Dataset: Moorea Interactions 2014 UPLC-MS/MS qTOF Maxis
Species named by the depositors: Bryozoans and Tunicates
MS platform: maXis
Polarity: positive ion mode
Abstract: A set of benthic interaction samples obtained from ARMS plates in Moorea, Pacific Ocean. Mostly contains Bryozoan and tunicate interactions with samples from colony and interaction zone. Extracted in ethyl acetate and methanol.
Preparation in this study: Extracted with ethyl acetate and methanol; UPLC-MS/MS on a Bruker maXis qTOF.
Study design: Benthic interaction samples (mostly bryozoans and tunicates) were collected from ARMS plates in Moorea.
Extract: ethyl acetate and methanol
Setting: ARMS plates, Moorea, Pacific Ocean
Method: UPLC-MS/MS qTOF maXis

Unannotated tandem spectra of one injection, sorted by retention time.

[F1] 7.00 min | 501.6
#mass,Intensity
96.5,23
104.0,18
162.8,19
197.7,17
199.9,100
200.9,26
234.8,17
320.1,18
336.7,17
501.6,49

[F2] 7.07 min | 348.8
#mass,Intensity
47.9,25
104.0,26
112.8,51
122.9,100
151.9,26
178.9,41
179.9,35
192.7,39
279.7,33
292.8,77

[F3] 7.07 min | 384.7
#mass,Intensity
105.6,16
105.9,16
106.9,15
130.9,15
172.9,15
186.3,16
193.8,15
247.7,16
297.5,15
384.7,100

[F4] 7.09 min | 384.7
#mass,Intensity
92.0,7
92.8,7
129.9,7
165.8,8
168.9,7
199.2,8
243.3,7
292.7,9
329.6,8
384.7,100

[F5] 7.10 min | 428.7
#mass,Intensity
83.7,23
165.9,23
223.7,31
227.6,26
310.8,60
311.8,24
333.1,25
369.1,22
419.7,22
428.7,100

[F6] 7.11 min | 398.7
#mass,Intensity
87.7,28
138.3,27
158.8,22
168.0,23
177.1,24
260.7,22
396.7,24
398.6,21
398.7,100
398.8,22

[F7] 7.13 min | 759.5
#mass,Intensity
67.2,19
143.9,17
183.8,100
262.8,18
297.8,18
364.8,24
365.8,23
527.9,16
659.2,18
757.5,18

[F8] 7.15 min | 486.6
#mass,Intensity
114.9,16
148.3,15
228.1,14
283.8,14
305.2,16
375.6,14
376.7,17
444.6,16
474.8,18
486.6,100

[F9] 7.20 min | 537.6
#mass,Intensity
61.8,18
104.0,59
183.8,100
189.8,19
206.7,19
281.9,19
354.8,27
366.7,24
533.7,20
537.6,25

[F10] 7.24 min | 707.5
#mass,Intensity
161.8,37
241.1,30
274.8,31
383.5,29
426.6,34
432.6,34
525.4,32
531.7,30
555.7,30
707.5,100

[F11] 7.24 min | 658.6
#mass,Intensity
154.9,39
158.9,37
263.9,56
375.7,39
415.6,36
501.7,72
517.7,55
519.7,100
520.7,85
658.3,49

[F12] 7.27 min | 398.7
#mass,Intensity
101.5,42
131.5,43
132.9,43
188.7,41
260.7,52
307.1,54
310.8,50
340.7,41
396.7,41
398.7,100

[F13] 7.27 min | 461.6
#mass,Intensity
110.9,47
173.9,52
178.9,49
207.8,62
297.9,47
299.8,47
388.7,48
402.7,55
444.1,47
461.6,100

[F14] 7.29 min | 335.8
#mass,Intensity
111.0,20
130.9,16
154.7,17
194.8,19
223.8,100
224.8,19
308.7,18
312.7,16
326.7,17
335.8,42

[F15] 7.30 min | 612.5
#mass,Intensity
108.9,66
122.9,39
134.9,42
136.9,39
297.2,41
313.5,39
369.8,39
608.4,100
609.4,41
609.4,77

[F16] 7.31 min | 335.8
#mass,Intensity
167.7,10
194.5,11
194.8,29
205.8,11
223.8,100
224.8,31
242.6,12
249.7,10
296.8,11
335.8,20

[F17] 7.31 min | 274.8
#mass,Intensity
61.8,49
130.8,39
134.8,47
138.9,69
158.7,46
187.3,44
210.7,47
216.6,100
254.7,45
272.5,49

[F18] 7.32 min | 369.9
#mass,Intensity
70.9,30
92.6,24
163.8,28
225.8,28
258.7,24
267.6,25
333.8,27
354.4,24
367.9,42
369.9,100

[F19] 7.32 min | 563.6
#mass,Intensity
104.0,44
183.8,100
220.3,22
274.7,26
380.8,27
394.6,22
400.6,28
517.5,24
545.6,29
560.4,22

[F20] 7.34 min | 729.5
#mass,Intensity
48.5,39
138.9,33
176.9,49
183.8,100
192.8,34
207.7,32
257.9,33
338.8,41
573.7,42
726.4,36

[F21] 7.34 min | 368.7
#mass,Intensity
65.1,79
156.8,87
193.8,70
195.7,100
213.7,84
255.9,88
280.7,78
294.8,72
322.6,72
330.6,93

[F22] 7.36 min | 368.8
#mass,Intensity
66.5,37
92.9,38
118.7,34
147.9,36
169.8,41
211.6,40
255.9,54
256.9,43
368.8,58
368.9,100

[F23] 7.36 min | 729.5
#mass,Intensity
183.8,59
204.8,39
338.8,100
339.8,64
352.8,43
366.8,50
377.6,43
548.0,55
573.6,67
573.7,48

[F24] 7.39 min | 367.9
#mass,Intensity
77.3,10
87.6,9
155.7,11
155.9,29
211.7,10
240.7,9
253.9,12
255.9,31
367.9,100
367.9,11

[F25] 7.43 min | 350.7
#mass,Intensity
62.2,33
112.1,35
130.9,33
132.8,34
139.8,42
184.9,32
232.6,35
234.0,43
235.8,34
330.7,100

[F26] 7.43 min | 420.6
#mass,Intensity
52.2,32
111.9,30
147.8,29
152.8,100
164.8,38
170.8,57
308.7,46
353.6,31
418.7,38
420.6,47

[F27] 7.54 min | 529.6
#mass,Intensity
88.1,46
106.9,46
137.8,43
213.8,43
227.9,90
368.7,45
424.5,53
465.6,45
486.6,46
529.6,100

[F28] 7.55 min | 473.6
#mass,Intensity
146.9,62
174.9,52
201.8,90
237.8,100
301.7,60
301.7,36
337.8,46
361.6,40
413.6,40
473.6,65

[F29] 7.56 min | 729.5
#mass,Intensity
134.9,26
162.9,38
183.8,100
289.2,27
294.7,25
338.8,70
339.8,42
350.7,33
363.7,27
588.7,33

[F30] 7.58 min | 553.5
#mass,Intensity
104.0,33
183.8,100
283.9,32
368.8,39
526.8,16
533.5,18
550.4,23
551.4,16
551.6,31
553.4,40

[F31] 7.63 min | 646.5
#mass,Intensity
156.9,24
263.9,18
326.7,16
330.7,15
334.7,100
335.7,27
366.7,32
372.7,29
643.0,18
644.4,18

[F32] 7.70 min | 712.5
#mass,Intensity
178.9,36
248.9,34
382.6,35
539.7,36
549.7,35
557.7,100
558.7,36
573.7,90
574.7,46
576.7,42

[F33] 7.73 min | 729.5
#mass,Intensity
120.9,36
183.8,50
276.8,27
338.8,100
339.8,26
417.7,31
420.6,32
557.7,24
573.7,34
726.4,31

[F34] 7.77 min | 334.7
#mass,Intensity
137.4,20
148.8,19
167.8,21
183.8,21
194.8,22
223.8,100
224.8,62
230.7,21
300.5,21
315.7,21

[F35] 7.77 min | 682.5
#mass,Intensity
143.8,20
161.8,26
352.7,100
353.7,22
372.7,26
543.7,25
678.4,47
679.4,35
680.4,35
680.5,22

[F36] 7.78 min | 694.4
#mass,Intensity
350.7,16
366.6,100
367.7,65
407.6,22
477.7,23
480.6,17
555.7,18
639.5,15
692.4,15
694.4,29

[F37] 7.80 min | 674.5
#mass,Intensity
263.9,30
372.7,20
412.7,18
501.8,29
502.8,24
519.7,100
520.7,56
634.4,18
672.4,20
674.4,22

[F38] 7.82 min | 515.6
#mass,Intensity
98.9,21
152.8,19
181.5,18
229.8,17
247.8,46
349.2,18
403.6,23
459.6,18
511.4,18
515.6,100

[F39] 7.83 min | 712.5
#mass,Intensity
178.9,28
183.8,39
324.8,25
361.8,30
555.7,35
555.7,59
557.7,72
558.7,54
573.7,100
574.7,36

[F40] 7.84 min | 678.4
#mass,Intensity
161.8,35
263.9,36
348.7,30
370.6,35
501.8,57
519.7,100
520.7,52
521.7,55
543.7,39
678.4,67

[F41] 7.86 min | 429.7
#mass,Intensity
135.3,54
137.9,53
163.5,53
288.3,67
293.8,48
317.7,100
355.7,59
362.6,67
368.7,65
429.7,64

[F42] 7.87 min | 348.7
#mass,Intensity
95.9,53
120.9,51
151.8,54
159.8,65
207.7,63
208.8,57
218.8,76
218.9,58
223.7,55
334.7,100

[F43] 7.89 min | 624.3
#mass,Intensity
228.8,22
348.8,34
537.5,40
538.5,39
565.4,32
580.4,23
620.5,32
621.5,50
622.5,25
624.3,100

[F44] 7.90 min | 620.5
#mass,Intensity
174.9,39
256.8,60
258.8,42
404.7,40
420.6,57
423.5,40
466.6,69
530.7,41
618.5,81
620.5,100

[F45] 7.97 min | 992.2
#mass,Intensity
288.5,21
330.7,25
334.7,53
334.8,27
390.7,22
392.8,21
420.6,21
677.4,24
680.4,100
681.4,40

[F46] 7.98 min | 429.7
#mass,Intensity
87.2,53
106.9,69
158.7,58
162.3,54
170.8,62
193.3,71
207.7,65
368.7,100
427.8,62
429.7,69

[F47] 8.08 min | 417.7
#mass,Intensity
90.3,46
98.8,54
106.9,49
130.9,64
135.9,53
146.9,86
160.9,48
287.0,52
307.7,46
417.7,100

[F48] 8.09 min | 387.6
#mass,Intensity
57.4,37
100.5,45
146.9,100
163.7,46
194.8,38
347.6,44
357.1,46
362.7,38
366.7,54
385.7,38

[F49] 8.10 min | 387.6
#mass,Intensity
58.3,90
160.8,75
203.3,93
238.7,76
262.8,100
312.8,81
324.7,83
334.9,86
339.1,88
353.0,78

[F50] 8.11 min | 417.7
#mass,Intensity
111.8,17
146.9,51
152.8,15
154.7,17
157.8,16
185.8,17
204.7,16
368.7,53
369.7,35
417.7,100

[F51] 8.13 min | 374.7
#mass,Intensity
94.9,46
136.8,54
233.9,61
236.8,53
276.7,55
286.5,51
294.8,56
312.7,51
330.7,100
374.7,79

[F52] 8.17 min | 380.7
#mass,Intensity
60.0,34
155.7,33
180.8,29
268.7,30
294.8,53
312.7,45
323.7,30
330.7,100
352.7,30
357.7,31

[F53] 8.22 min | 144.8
#mass,Intensity
45.4,40
103.8,35
121.8,100

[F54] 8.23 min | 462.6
#mass,Intensity
93.4,56
111.0,57
148.9,59
249.8,97
308.3,62
350.7,58
350.7,90
351.7,70
443.7,58
462.6,100

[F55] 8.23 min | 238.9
#mass,Intensity
98.8,43
112.8,76
130.8,100
130.8,35
134.7,40
148.8,34
166.8,37
208.8,32
223.8,42
238.8,37

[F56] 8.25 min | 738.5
#mass,Intensity
183.8,8
372.7,6
380.7,100
381.7,30
382.7,11
429.7,11
430.7,6
579.7,6
678.5,8
735.4,8

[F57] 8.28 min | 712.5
#mass,Intensity
368.6,17
380.7,25
429.7,22
539.7,26
555.7,29
557.7,100
558.7,63
573.7,35
574.7,21
652.4,17

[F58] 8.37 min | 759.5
#mass,Intensity
183.8,100
184.8,10
220.8,10
276.8,21
350.7,16
364.8,15
365.6,8
366.8,18
367.8,13
391.7,12

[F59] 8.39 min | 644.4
#mass,Intensity
256.8,18
320.7,11
472.6,100
473.6,21
474.6,11
502.6,68
503.6,43
504.6,12
521.7,15
644.4,73

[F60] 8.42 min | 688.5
#mass,Intensity
106.9,42
515.7,80
529.7,38
533.7,100
534.7,51
547.7,75
606.5,37
628.5,54
686.5,35
688.4,40

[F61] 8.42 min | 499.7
#mass,Intensity
132.8,20
158.7,32
226.6,22
241.9,18
254.9,27
282.8,100
283.9,19
310.8,60
311.8,22
415.7,16

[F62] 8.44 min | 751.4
#mass,Intensity
163.8,78
183.8,100
360.7,52
390.7,50
497.6,43
592.6,50
611.7,46
614.7,43
749.4,44
751.4,73

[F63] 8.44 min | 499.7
#mass,Intensity
69.3,11
145.8,13
280.3,12
280.8,11
282.8,100
283.8,15
310.8,51
322.8,17
340.7,14
360.7,11

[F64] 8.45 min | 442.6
#mass,Intensity
134.8,17
155.9,17
184.8,19
241.6,18
322.7,77
340.7,100
358.7,67
359.7,44
440.7,58
442.7,18

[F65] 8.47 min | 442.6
#mass,Intensity
128.3,27
136.9,25
205.8,26
234.7,27
322.8,58
340.7,57
358.7,28
359.7,23
402.6,24
440.7,100

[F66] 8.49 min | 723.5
#mass,Intensity
97.0,59
112.7,57
360.7,100
361.7,55
363.7,75
364.6,75
663.5,55
680.5,63
686.9,56
723.5,78

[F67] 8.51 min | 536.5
#mass,Intensity
120.9,39
195.8,42
235.8,64
422.6,42
424.6,53
440.6,40
476.6,56
478.6,59
534.5,91
536.5,100

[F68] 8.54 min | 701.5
#mass,Intensity
183.8,29
299.8,23
309.7,24
324.8,100
326.8,24
338.8,43
362.4,23
420.6,23
545.7,33
701.4,25

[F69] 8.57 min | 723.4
#mass,Intensity
102.7,19
143.2,19
163.8,43
200.8,20
274.8,24
360.7,100
384.7,42
560.7,26
579.7,19
637.1,21

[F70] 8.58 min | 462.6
#mass,Intensity
53.6,11
130.8,11
192.8,13
231.1,11
244.3,11
262.7,13
350.7,14
351.7,17
460.6,15
462.6,100

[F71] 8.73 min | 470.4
#mass,Intensity
112.2,13
115.9,93
117.9,19
127.9,22
152.8,27
171.9,100
172.9,19
192.8,13
211.9,16
468.6,13

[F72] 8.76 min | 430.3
#mass,Intensity
123.0,55
138.8,46
158.7,91
164.1,48
221.8,45
226.6,100
255.7,48
302.7,49
395.2,54
430.6,54

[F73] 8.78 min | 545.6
#mass,Intensity
108.9,18
182.8,22
220.8,18
221.8,24
433.6,31
476.6,37
477.6,30
509.6,19
542.6,21
545.6,100

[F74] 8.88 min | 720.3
#mass,Intensity
144.3,35
183.8,85
240.8,28
335.7,31
360.7,40
476.6,39
562.6,33
716.5,45
718.5,100
720.3,79

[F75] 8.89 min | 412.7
#mass,Intensity
73.9,22
87.6,22
91.2,22
170.8,37
188.7,44
245.9,23
300.7,100
301.7,28
410.7,39
412.6,30

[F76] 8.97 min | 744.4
#mass,Intensity
183.8,100
184.8,15
273.8,16
350.7,15
350.7,16
366.8,19
390.7,15
412.7,23
663.5,15
744.4,47

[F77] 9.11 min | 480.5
#mass,Intensity
188.7,24
221.8,22
300.7,61
301.7,20
364.7,31
412.7,100
413.7,33
416.7,23
476.6,28
477.6,28

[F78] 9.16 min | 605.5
#mass,Intensity
234.8,56
275.8,30
303.7,29
321.7,100
322.7,30
335.7,47
363.6,29
433.6,48
603.7,32
605.5,85

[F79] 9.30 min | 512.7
#mass,Intensity
162.8,6
227.9,7
255.9,13
282.8,15
448.6,6
510.6,13
512.5,6
512.7,100
512.8,9
512.8,7

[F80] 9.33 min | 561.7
#mass,Intensity
126.0,27
255.9,100
256.9,39
283.9,37
374.7,28
374.8,28
558.6,54
558.6,28
558.7,35
561.7,47

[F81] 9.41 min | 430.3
#mass,Intensity
158.7,100
226.6,80
264.8,30
310.8,32
321.9,24
344.8,25
406.5,30
427.7,25
428.6,26
428.7,27

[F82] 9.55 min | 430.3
#mass,Intensity
50.8,27
154.5,33
158.7,100
226.6,90
386.6,31
428.5,43
428.7,35
430.6,31
430.6,31
430.6,47

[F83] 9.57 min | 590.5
#mass,Intensity
248.8,44
282.8,100
335.8,49
416.8,44
519.6,46
530.6,88
531.6,48
565.9,44
586.6,77
590.5,83

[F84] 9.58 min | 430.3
#mass,Intensity
111.3,36
158.7,100
225.0,29
226.6,57
274.8,33
311.8,29
352.5,32
373.7,39
430.6,35
430.7,32

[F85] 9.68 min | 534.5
#mass,Intensity
103.9,37
180.9,63
189.9,38
226.6,100
474.7,39
512.6,39
530.6,38
532.1,38
534.5,42
534.6,65

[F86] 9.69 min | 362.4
#mass,Intensity
73.7,45
94.9,53
158.7,62
159.7,100
170.8,44
216.7,44
226.3,47
292.2,53
360.7,85
360.8,53

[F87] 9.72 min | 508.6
#mass,Intensity
111.9,21
172.8,21
234.7,24
394.7,24
396.6,40
432.8,25
440.7,21
506.6,27
506.6,25
508.6,100

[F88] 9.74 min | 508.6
#mass,Intensity
139.9,11
166.9,20
288.8,11
396.7,14
397.2,12
477.5,12
505.6,16
506.6,20
508.5,12
508.6,100

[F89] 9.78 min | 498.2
#mass,Intensity
102.9,31
151.8,25
154.8,26
158.7,100
180.8,46
188.8,25
226.6,81
382.7,42
494.6,75
495.6,42

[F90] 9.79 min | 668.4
#mass,Intensity
270.6,18
290.7,22
373.8,17
499.7,41
517.7,36
529.7,23
604.5,20
654.8,17
664.5,29
668.4,100

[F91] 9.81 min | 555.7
#mass,Intensity
269.9,11
282.8,44
283.9,12
310.8,100
311.8,11
312.8,9
553.6,18
553.7,18
554.1,6
555.7,11

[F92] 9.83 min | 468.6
#mass,Intensity
61.2,39
115.9,72
136.9,38
328.7,51
332.8,37
429.6,34
466.7,34
468.6,100
468.7,36
468.7,36

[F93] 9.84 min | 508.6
#mass,Intensity
104.0,17
120.9,14
272.7,16
396.7,17
468.6,26
469.6,38
506.5,15
506.6,38
507.0,17
508.6,100

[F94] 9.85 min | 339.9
#mass,Intensity
63.7,16
99.9,15
101.9,16
115.9,35
145.6,14
157.9,18
159.2,16
185.9,17
227.9,22
339.9,100

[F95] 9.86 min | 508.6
#mass,Intensity
255.9,24
286.9,14
396.6,22
397.7,19
437.2,15
441.7,14
468.6,45
471.7,14
505.6,14
508.6,100

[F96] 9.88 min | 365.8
#mass,Intensity
101.5,100
104.9,49
105.5,66
106.9,56
139.9,49
148.9,51
169.9,58
215.9,73
274.7,52
365.8,73

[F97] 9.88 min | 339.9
#mass,Intensity
69.6,13
102.9,19
110.9,15
115.9,17
120.9,17
132.1,13
164.9,19
280.8,15
328.5,18
339.9,100

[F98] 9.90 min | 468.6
#mass,Intensity
63.9,18
115.9,31
171.9,34
328.7,19
343.7,27
349.7,17
351.9,17
378.7,16
466.6,19
468.6,100

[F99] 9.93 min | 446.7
#mass,Intensity
108.9,24
130.8,25
148.8,69
204.8,25
387.8,28
443.6,28
444.6,41
444.7,34
444.7,46
446.6,100

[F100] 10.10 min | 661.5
#mass,Intensity
279.8,17
517.7,18
519.7,13
520.7,20
658.4,24
658.5,19
658.5,15
658.6,16
659.6,13
661.5,100
